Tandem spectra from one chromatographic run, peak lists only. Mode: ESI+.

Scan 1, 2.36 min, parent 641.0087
{"mz_values": [641.0059, 602.0037, 462.8689, 448.9676, 413.8899, 392.9176, 340.8599, 339.2174, 331.2193, 294.0226], "intensity_values": [100, 21, 24, 23, 20, 34, 30, 28, 26, 27]}

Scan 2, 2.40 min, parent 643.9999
{"mz_values": [641.0098, 636.2609, 594.1676, 531.7446, 508.1035, 492.9704, 460.9207, 406.8331, 398.8786, 280.0251], "intensity_values": [66, 84, 66, 87, 63, 100, 68, 76, 90, 76]}

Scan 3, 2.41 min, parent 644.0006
{"mz_values": [641.0200, 585.9529, 528.9766, 512.9560, 502.8721, 436.7896, 418.8137, 414.9568, 244.9062, 188.1260], "intensity_values": [79, 93, 72, 72, 69, 90, 83, 72, 72, 100]}

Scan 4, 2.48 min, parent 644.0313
{"mz_values": [641.4470, 641.0071, 588.1326, 585.0190, 523.1543, 444.8839, 362.9356, 333.0008, 318.8335, 248.9755], "intensity_values": [46, 100, 37, 80, 43, 51, 42, 35, 40, 38]}

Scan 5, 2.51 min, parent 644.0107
{"mz_values": [644.0103, 602.0432, 576.5862, 552.0192, 546.8003, 418.8097, 384.9023, 353.9584, 347.2053, 157.0461], "intensity_values": [100, 6, 5, 5, 8, 6, 5, 6, 6, 5]}

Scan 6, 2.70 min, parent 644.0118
{"mz_values": [644.0142, 641.5124, 602.0259, 565.0414, 372.9355, 339.1323, 328.8622, 296.8290, 280.8746, 106.0010], "intensity_values": [100, 6, 9, 10, 8, 11, 7, 7, 12, 7]}

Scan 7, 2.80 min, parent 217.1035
{"mz_values": [217.1055, 214.0950, 213.9554, 165.0082, 118.9372], "intensity_values": [100, 7, 10, 5, 8]}

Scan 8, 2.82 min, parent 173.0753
{"mz_values": [173.0787, 153.9638, 150.0156, 149.9429, 132.0055, 131.9519, 131.9319, 130.9683, 106.0264], "intensity_values": [100, 11, 19, 5, 12, 6, 5, 5, 6]}

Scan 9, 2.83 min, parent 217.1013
{"mz_values": [217.1022, 191.0243, 135.1167], "intensity_values": [100, 5, 13]}

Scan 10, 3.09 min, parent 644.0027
{"mz_values": [644.0099, 641.5078, 640.9973, 588.0093, 569.9036, 458.2116, 455.9897, 322.8640, 318.0291, 212.9184], "intensity_values": [100, 7, 13, 6, 6, 6, 7, 5, 8, 7]}

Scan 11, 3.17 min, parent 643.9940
{"mz_values": [641.0004, 602.0508, 596.9146, 483.9651, 456.9823, 407.9590, 364.9755, 316.1295, 276.9055, 228.9683], "intensity_values": [85, 90, 58, 55, 55, 65, 58, 100, 58, 68]}

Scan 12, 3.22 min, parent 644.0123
{"mz_values": [644.0118, 641.0048, 594.9819, 567.8394, 552.7701, 509.7382, 494.7744, 465.9346, 360.9731, 354.8502], "intensity_values": [100, 14, 9, 8, 10, 9, 7, 9, 11, 8]}

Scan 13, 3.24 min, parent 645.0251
{"mz_values": [602.0305, 566.5930, 524.2001, 496.8616, 466.3506, 331.0181, 316.0974, 294.8219, 252.9390, 202.9295], "intensity_values": [90, 100, 81, 73, 98, 73, 73, 78, 98, 63]}

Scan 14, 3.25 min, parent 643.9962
{"mz_values": [641.5066, 602.0179, 565.0868, 393.0872, 330.9284, 310.9174, 261.9282, 235.1347, 171.9512, 137.0615], "intensity_values": [69, 87, 69, 77, 72, 100, 82, 82, 74, 64]}

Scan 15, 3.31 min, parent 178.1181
{"mz_values": [155.9761, 146.9578, 119.0493], "intensity_values": [47, 45, 100]}

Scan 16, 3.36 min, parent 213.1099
{"mz_values": [213.1085, 195.1207, 195.0086, 172.9577, 149.1355, 143.9996, 136.9288, 89.0622], "intensity_values": [100, 12, 7, 7, 7, 5, 5, 14]}

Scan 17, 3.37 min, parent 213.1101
{"mz_values": [213.1080, 197.1088, 195.9157, 195.1216, 191.9847, 170.9131, 148.1259, 136.0759, 133.0816, 131.9307], "intensity_values": [100, 4, 6, 27, 6, 7, 11, 8, 5, 6]}

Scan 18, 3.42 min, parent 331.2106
{"mz_values": [331.2089, 329.1927, 303.1607, 285.1214, 234.0062, 181.1177, 171.0446, 155.1052, 149.0593, 129.0179], "intensity_values": [100, 13, 10, 8, 8, 6, 10, 7, 6, 6]}

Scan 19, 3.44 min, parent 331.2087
{"mz_values": [331.2094, 329.2032, 329.0923, 308.1828, 270.9754, 213.1179, 163.0972, 151.9455, 149.0578, 133.0257], "intensity_values": [100, 12, 5, 3, 3, 2, 3, 3, 3, 3]}

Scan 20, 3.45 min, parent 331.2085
{"mz_values": [331.2092, 329.1936, 311.7697, 309.2004, 307.1101, 255.0936, 244.9191, 200.1696, 136.0653, 135.0043], "intensity_values": [100, 12, 6, 4, 4, 5, 5, 6, 4, 6]}

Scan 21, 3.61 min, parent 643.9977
{"mz_values": [641.6592, 640.9838, 508.9890, 361.7050, 342.0776, 324.8579, 244.8506, 181.9539, 176.0142, 114.0381], "intensity_values": [92, 72, 74, 90, 69, 95, 87, 97, 100, 82]}

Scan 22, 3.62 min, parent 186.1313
{"mz_values": [186.1296, 181.9508, 164.1135, 163.1149, 157.9762, 145.1017, 127.0947, 117.0728, 99.0671, 77.0302], "intensity_values": [22, 11, 10, 100, 11, 34, 14, 18, 12, 10]}

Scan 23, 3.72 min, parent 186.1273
{"mz_values": [186.1290, 181.9501, 181.1310, 163.1146, 145.1039, 127.0905, 118.9401, 117.9795, 99.0588, 75.0262], "intensity_values": [8, 5, 13, 100, 18, 7, 5, 5, 5, 7]}

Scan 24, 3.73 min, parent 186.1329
{"mz_values": [181.1258, 178.9939, 163.1154, 145.1022, 128.0950, 127.0924, 121.0687, 89.0428, 79.0209, 78.0052], "intensity_values": [27, 6, 100, 6, 9, 26, 5, 6, 9, 7]}

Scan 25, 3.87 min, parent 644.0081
{"mz_values": [644.0140, 640.9914, 626.0034, 599.1232, 586.1911, 585.0079, 529.9361, 352.0685, 275.0604, 162.0238], "intensity_values": [100, 21, 10, 13, 10, 10, 9, 12, 8, 8]}

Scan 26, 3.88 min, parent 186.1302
{"mz_values": [181.1288, 164.1129, 163.1145, 161.9703, 146.1101, 145.1067, 127.0944, 93.0354, 89.0392, 81.0727], "intensity_values": [17, 14, 100, 12, 8, 27, 36, 9, 7, 8]}

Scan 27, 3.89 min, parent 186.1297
{"mz_values": [186.1309, 181.1311, 163.1156, 162.0069, 157.0045, 145.1037, 143.9966, 127.0947, 103.0555, 75.0259], "intensity_values": [11, 12, 100, 9, 7, 9, 6, 14, 6, 9]}

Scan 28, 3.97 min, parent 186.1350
{"mz_values": [181.9474, 181.1238, 163.1147, 150.1406, 145.9301, 145.1033, 127.0916, 96.0117, 89.0485, 75.0257], "intensity_values": [8, 31, 100, 7, 7, 25, 8, 8, 11, 17]}

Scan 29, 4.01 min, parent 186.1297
{"mz_values": [186.1334, 181.1270, 163.1153, 162.0678, 145.1060, 127.0935, 89.0415, 84.9581, 83.0867, 79.0220], "intensity_values": [13, 40, 100, 10, 43, 27, 17, 10, 10, 10]}

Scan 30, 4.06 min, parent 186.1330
{"mz_values": [186.1325, 183.1325, 181.1241, 164.1164, 163.1144, 146.1048, 145.1041, 127.9762, 127.0923, 75.0258], "intensity_values": [19, 4, 28, 14, 100, 4, 30, 4, 13, 13]}

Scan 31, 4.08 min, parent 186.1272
{"mz_values": [181.1216, 171.0909, 163.1153, 163.0031, 161.9660, 145.1057, 127.0934, 113.9656, 99.0622, 89.0417], "intensity_values": [13, 6, 100, 6, 11, 21, 15, 7, 7, 6]}

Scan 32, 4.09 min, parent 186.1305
{"mz_values": [181.1256, 163.1166, 157.0264, 145.1032, 130.0787, 128.0894, 127.0935, 127.0764, 117.9762, 93.0373], "intensity_values": [36, 100, 11, 44, 10, 8, 26, 8, 9, 8]}

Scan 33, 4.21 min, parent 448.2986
{"mz_values": [448.2996, 446.2274, 435.4979, 430.0601, 429.0374, 369.1147, 359.2463, 276.8165, 204.9257, 168.0089], "intensity_values": [100, 13, 12, 16, 14, 16, 11, 10, 14, 18]}

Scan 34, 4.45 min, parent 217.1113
{"mz_values": [212.9408, 178.9881, 156.9747, 146.9973, 133.9319], "intensity_values": [100, 61, 68, 48, 39]}

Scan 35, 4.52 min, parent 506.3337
{"mz_values": [506.3398, 482.7941, 466.1232, 465.8357, 443.9854, 294.8804, 270.8544, 246.9915, 130.1557, 85.1012], "intensity_values": [100, 14, 13, 12, 16, 11, 11, 12, 10, 10]}

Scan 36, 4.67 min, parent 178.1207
{"mz_values": [178.1233, 166.0159, 151.9536, 119.0484, 91.0529, 76.0217], "intensity_values": [100, 9, 8, 41, 8, 5]}

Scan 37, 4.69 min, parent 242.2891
{"mz_values": [191.0043, 186.2203, 155.9692, 143.0837, 142.1622, 105.9413, 85.1026], "intensity_values": [31, 60, 18, 30, 100, 41, 78]}

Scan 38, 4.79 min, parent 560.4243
{"mz_values": [558.4163, 542.3990, 541.3964, 292.2199, 291.2151, 234.1728, 233.1728, 175.1332, 117.0924, 80.9473], "intensity_values": [83, 44, 98, 26, 20, 26, 24, 67, 100, 22]}

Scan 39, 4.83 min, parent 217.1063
{"mz_values": [176.9993, 158.9398, 128.9983], "intensity_values": [36, 68, 100]}

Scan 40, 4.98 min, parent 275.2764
{"mz_values": [256.2684, 244.1195, 242.9423, 230.0742, 226.0762, 210.9489, 177.1493, 139.0047, 123.0797], "intensity_values": [39, 37, 71, 100, 57, 63, 57, 69, 55]}

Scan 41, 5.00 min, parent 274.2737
{"mz_values": [274.2763, 257.2185, 256.2631, 220.9634, 220.9046, 204.0151, 185.1022, 156.9636, 117.0670, 106.0843], "intensity_values": [100, 5, 12, 7, 4, 5, 7, 7, 6, 6]}

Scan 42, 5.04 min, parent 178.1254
{"mz_values": [178.1228, 155.9295, 120.0544, 119.0503, 99.0037, 91.0518, 81.0682], "intensity_values": [100, 5, 12, 12, 14, 6, 9]}

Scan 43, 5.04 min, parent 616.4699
{"mz_values": [558.0178, 475.9928, 349.9673, 331.9514, 311.9474, 290.9273, 267.9438, 245.9362, 243.9390, 225.9288], "intensity_values": [100, 90, 58, 65, 68, 62, 68, 62, 86, 60]}

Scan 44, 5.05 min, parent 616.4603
{"mz_values": [616.4686, 329.9575, 290.9315, 269.9364, 248.9165, 247.9280, 246.9217, 245.9355, 243.9393, 227.9263], "intensity_values": [53, 76, 50, 53, 74, 50, 90, 86, 100, 99]}

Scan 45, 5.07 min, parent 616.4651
{"mz_values": [616.4678, 477.9849, 331.9497, 290.9287, 289.9438, 247.9324, 243.9409, 212.9173, 167.9996, 117.0913], "intensity_values": [100, 72, 70, 78, 84, 70, 79, 59, 58, 64]}

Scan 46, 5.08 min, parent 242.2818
{"mz_values": [242.2854, 220.0044, 176.0671], "intensity_values": [100, 9, 6]}

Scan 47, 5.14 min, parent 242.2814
{"mz_values": [242.2837, 214.2117, 184.2046, 156.9908, 142.1561, 85.1017], "intensity_values": [100, 13, 7, 5, 7, 9]}

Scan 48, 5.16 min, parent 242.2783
{"mz_values": [240.1514, 231.9045, 183.1734, 142.9550], "intensity_values": [50, 100, 88, 97]}

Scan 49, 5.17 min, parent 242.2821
{"mz_values": [242.2851, 215.0456, 205.0206, 186.2224, 184.9886, 157.9704, 85.1043], "intensity_values": [100, 9, 6, 4, 7, 6, 8]}

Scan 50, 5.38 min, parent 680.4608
{"mz_values": [680.4603, 677.0353, 636.0518, 622.0364, 619.5521, 477.9983, 284.7224, 221.0097, 204.9829, 80.9476], "intensity_values": [100, 6, 7, 6, 5, 7, 6, 5, 7, 6]}

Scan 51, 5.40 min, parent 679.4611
{"mz_values": [679.4607, 677.0884, 676.5096, 675.5173, 423.0363, 421.2744, 343.9208, 323.1797, 210.0389, 144.0903], "intensity_values": [100, 3, 3, 5, 3, 3, 2, 4, 3, 2]}

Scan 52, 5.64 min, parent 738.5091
{"mz_values": [738.5108, 646.1047, 620.3650, 603.4116, 447.2830, 365.1223, 353.0044, 226.2515, 191.1150, 80.0201], "intensity_values": [100, 13, 10, 7, 7, 7, 7, 9, 7, 9]}

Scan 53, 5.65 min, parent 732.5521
{"mz_values": [732.5499, 730.5500, 715.5223, 465.3447, 293.2283, 240.1637, 233.1754, 183.0999, 175.1355, 117.0874], "intensity_values": [100, 9, 24, 11, 9, 11, 13, 8, 15, 26]}

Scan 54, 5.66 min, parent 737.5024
{"mz_values": [737.5022, 735.6373, 726.5211, 693.9942, 414.2534, 329.8826, 310.2031, 216.9953, 135.0004, 117.0936], "intensity_values": [100, 2, 2, 2, 2, 2, 2, 2, 3, 2]}

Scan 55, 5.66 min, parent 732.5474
{"mz_values": [732.5508, 716.5197, 715.4961, 355.2484, 291.2255, 233.1752, 175.1338, 118.0952, 117.0904, 101.0584], "intensity_values": [100, 8, 12, 8, 13, 13, 32, 10, 19, 9]}

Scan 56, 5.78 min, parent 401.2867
{"mz_values": [401.2874, 381.3187, 356.9941, 327.0265, 308.9922, 297.0216, 229.0213, 156.9928, 133.9695, 117.9576], "intensity_values": [100, 9, 18, 8, 10, 14, 11, 11, 10, 10]}

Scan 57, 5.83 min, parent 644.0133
{"mz_values": [644.0109, 641.4723, 629.2718, 627.4385, 505.0146, 406.2347, 349.0187, 269.1372, 196.0670, 101.0623], "intensity_values": [100, 10, 7, 8, 7, 7, 10, 8, 12, 10]}

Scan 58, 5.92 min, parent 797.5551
{"mz_values": [797.5492, 795.5455], "intensity_values": [20, 100]}

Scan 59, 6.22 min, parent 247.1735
{"mz_values": [212.1461, 187.1092, 176.9739, 148.0870, 125.9891, 124.0865, 123.8344], "intensity_values": [8, 5, 9, 11, 5, 100, 5]}

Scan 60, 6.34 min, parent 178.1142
{"mz_values": [167.9088, 157.0799, 133.9856, 120.0601, 119.0457, 91.0538], "intensity_values": [94, 70, 52, 100, 48, 97]}

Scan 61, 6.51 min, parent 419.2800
{"mz_values": [321.1450, 256.9873, 255.2212, 246.8025, 227.0220, 226.9550, 173.0693, 167.0700, 135.1147], "intensity_values": [44, 100, 47, 92, 83, 64, 56, 83, 47]}

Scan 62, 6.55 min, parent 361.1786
{"mz_values": [361.1775, 339.2212, 327.2753, 217.1021, 169.0997], "intensity_values": [100, 8, 6, 13, 12]}

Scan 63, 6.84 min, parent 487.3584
{"mz_values": [487.3620, 485.3303, 473.0168, 345.1435, 291.2794, 251.0611, 237.9639, 190.9723, 89.0560, 80.9446], "intensity_values": [100, 12, 8, 6, 6, 8, 9, 7, 13, 6]}

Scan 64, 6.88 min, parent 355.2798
{"mz_values": [355.2817, 333.3013, 332.3079, 331.3023, 313.2940, 178.1671, 167.1292, 148.0881, 107.0500, 77.0062], "intensity_values": [100, 3, 7, 35, 15, 3, 3, 8, 3, 4]}

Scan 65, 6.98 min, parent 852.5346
{"mz_values": [852.5417, 848.9594, 809.5100, 805.5056, 793.5815, 773.9105, 434.0081, 309.0862, 117.0884, 87.0467], "intensity_values": [100, 40, 46, 40, 40, 44, 44, 41, 39, 40]}

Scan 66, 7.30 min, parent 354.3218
{"mz_values": [354.3216, 332.3014, 331.3036, 295.2812, 244.8631, 135.1255, 132.0902, 131.0916, 115.9753, 99.0561], "intensity_values": [48, 43, 100, 15, 14, 15, 16, 23, 14, 18]}

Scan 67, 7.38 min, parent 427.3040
{"mz_values": [427.3022, 425.3261, 422.8425, 363.0355, 331.1575, 261.0689, 252.8724, 222.8963, 156.0317, 89.0610], "intensity_values": [100, 8, 8, 6, 6, 7, 5, 7, 10, 7]}

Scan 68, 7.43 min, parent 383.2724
{"mz_values": [383.2722, 381.3532, 381.2572, 368.9896, 363.0938, 298.8505, 165.1654, 145.1022, 132.9908, 109.0917], "intensity_values": [100, 9, 17, 10, 7, 7, 8, 11, 19, 9]}

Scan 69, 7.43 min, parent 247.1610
{"mz_values": [247.1639, 214.9333, 148.0901, 125.9547, 125.0867, 124.0858, 107.9664], "intensity_values": [23, 5, 7, 5, 26, 100, 6]}

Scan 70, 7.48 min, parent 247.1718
{"mz_values": [206.1435, 193.8933, 190.1170, 165.1139, 125.0892, 124.0871], "intensity_values": [5, 5, 6, 10, 11, 100]}

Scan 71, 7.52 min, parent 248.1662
{"mz_values": [206.1298, 166.1177, 165.1143, 149.0888, 148.0684, 127.1503, 125.0917, 124.0860], "intensity_values": [9, 11, 12, 7, 6, 4, 23, 100]}

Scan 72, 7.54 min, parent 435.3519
{"mz_values": [418.1653, 357.2289, 301.1048, 279.7697, 272.7929, 215.9834, 211.0947, 174.9933, 116.9922, 98.9834], "intensity_values": [6, 7, 7, 9, 7, 6, 6, 7, 13, 100]}

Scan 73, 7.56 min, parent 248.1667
{"mz_values": [208.1008, 206.1465, 206.1268, 204.1435, 190.1174, 161.0912, 148.0881, 125.0909, 124.0872], "intensity_values": [6, 13, 10, 10, 9, 9, 13, 34, 100]}

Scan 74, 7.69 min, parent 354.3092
{"mz_values": [332.3081, 331.7794, 331.3038, 313.2844, 313.2664, 251.2785, 163.1180, 131.0902, 127.0917, 83.0325], "intensity_values": [9, 8, 100, 17, 15, 8, 7, 16, 10, 7]}

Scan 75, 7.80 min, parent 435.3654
{"mz_values": [433.2935, 369.1761, 247.0208, 231.0101, 212.9895, 198.9946, 127.0769, 120.0899, 98.9839, 98.9551], "intensity_values": [6, 9, 11, 12, 10, 9, 6, 7, 100, 8]}

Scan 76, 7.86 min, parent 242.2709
{"mz_values": [187.2259, 155.0595, 142.1587, 85.1006], "intensity_values": [18, 24, 28, 100]}

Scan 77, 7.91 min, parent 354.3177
{"mz_values": [354.3186, 347.8444, 333.2964, 332.3029, 331.3041, 314.2851, 313.2944, 295.2840, 117.0723, 113.0298], "intensity_values": [73, 8, 8, 39, 100, 8, 14, 9, 12, 11]}

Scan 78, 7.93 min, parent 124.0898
{"mz_values": [124.0858, 124.0497, 123.0926], "intensity_values": [100, 5, 12]}

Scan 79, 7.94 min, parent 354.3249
{"mz_values": [354.3207, 331.3020, 314.2904, 313.2924, 147.0859, 131.0858, 121.0677, 117.0737, 113.0780, 77.0057], "intensity_values": [37, 100, 14, 53, 15, 11, 12, 22, 13, 16]}

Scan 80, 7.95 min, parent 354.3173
{"mz_values": [354.3215, 333.2928, 332.3041, 331.3044, 313.2930, 147.0823, 131.0876, 103.0586, 99.0629, 95.0160], "intensity_values": [88, 18, 35, 100, 41, 17, 20, 19, 23, 26]}

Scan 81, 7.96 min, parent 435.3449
{"mz_values": [433.2964, 267.1737, 219.1752, 208.9149, 168.1488, 140.0097, 116.9969, 109.0929, 99.1150, 98.9837], "intensity_values": [12, 8, 5, 7, 5, 5, 10, 6, 5, 100]}

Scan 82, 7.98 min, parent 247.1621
{"mz_values": [230.1408, 229.1441, 221.1480, 190.1176, 166.1190, 165.1116, 125.0903, 124.0870, 123.9101], "intensity_values": [4, 5, 6, 6, 6, 8, 10, 100, 6]}

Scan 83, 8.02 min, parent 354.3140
{"mz_values": [354.3160, 332.3047, 331.3040, 314.2804, 313.2912, 147.0853, 143.0876, 131.0890, 113.0757, 99.0605], "intensity_values": [37, 19, 100, 12, 17, 10, 7, 10, 7, 8]}

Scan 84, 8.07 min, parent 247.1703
{"mz_values": [230.1335, 206.1376, 194.1354, 189.1140, 165.0868, 125.0895, 124.0869], "intensity_values": [4, 5, 7, 11, 5, 9, 100]}

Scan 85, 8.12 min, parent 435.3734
{"mz_values": [433.2995, 312.2939, 293.1298, 267.1772, 229.0042, 198.0128, 178.9802, 116.9937, 98.9845], "intensity_values": [8, 4, 7, 7, 5, 10, 4, 6, 100]}

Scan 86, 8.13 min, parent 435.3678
{"mz_values": [435.3648, 433.2997, 267.1628, 213.0018, 182.1524, 179.0034, 168.0691, 116.9930, 111.0794, 98.9851], "intensity_values": [5, 13, 5, 11, 5, 14, 6, 16, 5, 100]}

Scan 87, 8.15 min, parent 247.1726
{"mz_values": [247.1697, 203.1478, 175.1213, 148.0869, 125.0907, 124.0867, 124.0466], "intensity_values": [23, 8, 4, 15, 33, 100, 6]}

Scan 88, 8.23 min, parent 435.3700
{"mz_values": [433.2936, 267.1726, 223.1596, 213.0065, 207.1483, 195.0050, 178.1292, 162.9751, 120.0913, 98.9842], "intensity_values": [12, 12, 5, 5, 12, 6, 6, 5, 5, 100]}

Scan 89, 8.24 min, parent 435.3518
{"mz_values": [433.3125, 433.2808, 281.1044, 269.0110, 249.1797, 204.0055, 192.9001, 181.9870, 165.0038, 98.9840], "intensity_values": [10, 10, 7, 7, 6, 6, 6, 7, 6, 100]}

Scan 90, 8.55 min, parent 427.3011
{"mz_values": [427.3011, 425.3735, 391.2772, 291.1783, 165.0888, 165.0551, 149.1339, 101.0604, 99.0856, 83.0868], "intensity_values": [100, 8, 9, 10, 7, 8, 7, 8, 7, 8]}

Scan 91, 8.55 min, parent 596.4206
{"mz_values": [594.5904, 593.5994, 392.8360, 328.3323, 327.3354, 311.3153, 310.3112, 309.3256, 117.0890, 87.0445], "intensity_values": [35, 37, 8, 13, 19, 26, 100, 15, 12, 24]}

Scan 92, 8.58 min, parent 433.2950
{"mz_values": [433.3003, 431.2048, 263.1910, 229.0059, 197.0095, 180.9806, 179.0009, 98.9841], "intensity_values": [10, 5, 4, 5, 5, 5, 11, 100]}

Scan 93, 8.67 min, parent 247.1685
{"mz_values": [247.1698, 206.1322, 185.0261, 165.1189, 125.0927, 124.0866, 119.0861], "intensity_values": [14, 7, 5, 6, 22, 100, 5]}

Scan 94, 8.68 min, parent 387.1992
{"mz_values": [387.2010, 385.3026, 385.2523, 384.2693, 341.1929, 324.3227, 209.0118, 151.1460, 151.0962, 81.0726], "intensity_values": [100, 11, 18, 7, 18, 7, 11, 7, 12, 10]}

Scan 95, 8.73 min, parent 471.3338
{"mz_values": [471.3329, 469.4510, 468.3221, 424.6707, 314.2873, 311.3000, 260.1355, 203.1724, 155.0094, 140.9630], "intensity_values": [100, 7, 8, 8, 7, 9, 11, 8, 10, 7]}

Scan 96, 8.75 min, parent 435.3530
{"mz_values": [433.3002, 433.2558, 213.0067, 116.9940, 98.9842], "intensity_values": [8, 6, 8, 20, 100]}

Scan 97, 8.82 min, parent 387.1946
{"mz_values": [387.1998, 385.3674, 385.3092, 385.2544, 341.2016, 221.0071, 184.1695, 109.0981, 101.0836, 97.1033], "intensity_values": [100, 8, 9, 53, 11, 6, 7, 7, 8, 6]}

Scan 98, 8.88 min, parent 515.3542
{"mz_values": [515.3544, 513.4109, 512.5073, 352.8489, 283.2784, 257.2720, 256.2569, 190.9043, 133.0859, 99.1143], "intensity_values": [100, 9, 19, 7, 11, 10, 12, 8, 8, 9]}

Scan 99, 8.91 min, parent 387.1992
{"mz_values": [387.2001, 385.3003, 385.2548, 341.1913, 325.8112, 277.0610, 241.1029, 167.0585, 83.0871, 81.0727], "intensity_values": [100, 10, 50, 14, 8, 8, 11, 9, 8, 10]}

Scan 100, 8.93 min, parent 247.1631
{"mz_values": [247.1638, 125.0904, 124.0857, 107.9629], "intensity_values": [21, 20, 100, 5]}

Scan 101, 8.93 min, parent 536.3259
{"mz_values": [533.3726, 533.3322, 487.4815, 365.1664, 352.8552, 309.1049, 299.3057, 282.2815, 281.2951, 185.1571], "intensity_values": [9, 9, 9, 25, 9, 9, 14, 100, 40, 8]}

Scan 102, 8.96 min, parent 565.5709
{"mz_values": [565.5665, 562.3140, 327.3393, 311.3143, 310.3104, 309.3231, 299.3023, 298.2725, 282.2805, 281.2965], "intensity_values": [70, 18, 16, 39, 100, 33, 16, 17, 48, 16]}

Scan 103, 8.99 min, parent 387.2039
{"mz_values": [387.1990, 385.2968, 385.2561, 385.1807, 341.1948, 286.2976, 107.0882, 99.0811, 81.0716], "intensity_values": [100, 23, 46, 12, 23, 6, 7, 9, 12]}

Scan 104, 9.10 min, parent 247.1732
{"mz_values": [190.1080, 189.1120, 148.0870, 125.0923, 124.0873, 107.9647, 107.9517, 98.9849], "intensity_values": [6, 6, 11, 6, 100, 4, 4, 4]}

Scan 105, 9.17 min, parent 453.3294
{"mz_values": [453.3329, 313.2670, 284.8177, 273.1916, 214.1348, 187.0356, 159.9112, 98.9823, 90.9765, 87.0549], "intensity_values": [100, 9, 12, 9, 10, 31, 13, 33, 21, 9]}

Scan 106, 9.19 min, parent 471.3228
{"mz_values": [471.3281, 469.3672, 469.3206, 457.2950, 451.3569, 423.3293, 299.2585, 261.1661, 209.1545, 191.9027], "intensity_values": [100, 7, 6, 6, 6, 6, 9, 6, 6, 7]}

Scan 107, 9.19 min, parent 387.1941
{"mz_values": [387.1961, 385.2928, 385.2568, 371.2183, 341.1910, 241.0966, 160.1200, 151.1427, 135.1179, 107.9693], "intensity_values": [100, 31, 60, 8, 13, 8, 10, 7, 7, 8]}

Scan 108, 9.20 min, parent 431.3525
{"mz_values": [431.3544, 429.2850, 415.2184, 384.3162, 207.1013, 190.9034, 186.1024, 167.0704, 145.9060, 98.9836], "intensity_values": [100, 66, 12, 12, 15, 18, 12, 17, 11, 28]}

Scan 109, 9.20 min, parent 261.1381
{"mz_values": [261.1347, 242.2008, 220.0945, 219.0947, 129.0690, 91.9815], "intensity_values": [100, 7, 9, 17, 9, 10]}

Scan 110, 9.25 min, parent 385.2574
{"mz_values": [385.2621, 383.4445, 383.4084, 383.3203, 383.2833, 338.3404, 174.9981, 121.1019, 91.0499, 83.0866], "intensity_values": [29, 19, 14, 14, 100, 42, 13, 14, 16, 20]}

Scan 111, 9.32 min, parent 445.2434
{"mz_values": [445.2403, 443.3348, 443.3002, 442.3263, 427.3687, 378.7514, 335.2206, 223.0725, 140.0489, 101.1019], "intensity_values": [100, 59, 18, 9, 11, 11, 10, 13, 11, 13]}

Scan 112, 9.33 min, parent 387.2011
{"mz_values": [387.1993, 385.2547, 347.0274, 339.3377, 266.1831, 233.1852, 220.1353, 175.0943, 147.1179, 141.9643], "intensity_values": [100, 35, 6, 4, 5, 5, 6, 4, 5, 5]}

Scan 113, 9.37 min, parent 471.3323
{"mz_values": [471.3303, 469.3498, 468.2654, 467.2354, 453.3285, 432.9937, 301.1025, 284.8135, 242.2802, 165.0924], "intensity_values": [100, 7, 7, 9, 8, 7, 8, 9, 7, 7]}

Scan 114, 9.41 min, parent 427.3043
{"mz_values": [427.3026, 425.2943, 425.2026, 389.2227, 318.0324, 286.1277, 285.8293, 202.0453, 122.0743, 90.9795], "intensity_values": [100, 8, 8, 8, 9, 7, 9, 7, 7, 9]}

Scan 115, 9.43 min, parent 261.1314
{"mz_values": [261.1307, 259.1181, 243.2139, 235.0853, 234.0689, 206.0872], "intensity_values": [100, 11, 5, 5, 7, 5]}

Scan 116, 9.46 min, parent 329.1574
{"mz_values": [329.1571, 327.3927, 312.2273, 282.8125, 267.2812, 124.1209, 109.0947, 93.0683, 90.9759, 82.9465], "intensity_values": [100, 8, 5, 6, 7, 6, 6, 6, 16, 6]}

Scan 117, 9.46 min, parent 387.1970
{"mz_values": [387.1999, 385.2950, 385.2575, 341.1938, 269.2720, 256.1461, 255.1166, 217.0889, 201.0271, 181.1201], "intensity_values": [100, 5, 38, 20, 6, 7, 7, 7, 6, 6]}

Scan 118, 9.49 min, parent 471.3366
{"mz_values": [469.3593, 469.3055, 463.4258, 400.3915, 362.2012, 350.2632, 310.2229, 249.9148, 183.1022, 117.0757], "intensity_values": [83, 100, 46, 44, 76, 44, 46, 78, 44, 73]}

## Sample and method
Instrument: maXis
Study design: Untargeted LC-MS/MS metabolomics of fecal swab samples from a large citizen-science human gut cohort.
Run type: blank
Data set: AmericanGut3K dataset
Tags: Fecal
